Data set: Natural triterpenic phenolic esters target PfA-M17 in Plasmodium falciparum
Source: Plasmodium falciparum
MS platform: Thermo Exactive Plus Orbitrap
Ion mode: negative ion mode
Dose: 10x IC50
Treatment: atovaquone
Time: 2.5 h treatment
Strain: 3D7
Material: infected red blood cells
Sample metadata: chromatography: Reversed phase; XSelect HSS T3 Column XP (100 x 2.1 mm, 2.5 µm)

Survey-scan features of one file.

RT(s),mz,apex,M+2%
549,223.019,3.1e6,-
549,219.086,2.4e6,-
549,249.054,2.2e6,10
549,217.002,1.5e6,-
549,127.001,1.2e6,-
549,155.001,1.1e6,-
549,116.972,8.6e5,-
549,171.027,6.7e5,-
550,178.972,1.3e6,-
550,194.094,1.0e6,36
550,211.073,8.5e5,34
550,195.042,8.0e5,32
550,160.998,5.2e5,-
551,100.040,1.1e6,-
551,99.006,9.3e5,-
552,322.043,5.6e5,-
553,142.019,9.7e5,-
553,159.065,1.1e6,-
553,110.975,4.3e5,-
555,121.031,4.9e5,-
555,156.990,9.9e5,-
555,155.032,7.1e5,-
556,158.118,4.1e6,-
556,218.139,4.0e6,-
556,185.042,2.9e6,-
556,99.006,9.7e5,-
556,181.009,1.1e6,-
557,87.008,1.4e6,-
559,89.024,1.3e6,-
559,113.022,5.8e5,-
560,87.008,2.7e6,-
561,87.008,2.8e6,-
561,169.011,1.1e6,-
564,115.039,1.3e6,-
564,89.024,1.0e6,-
565,158.118,3.6e6,-
565,100.040,1.1e6,-
568,662.601,7.8e5,-
568,540.052,4.2e5,-
571,663.102,2.0e6,-
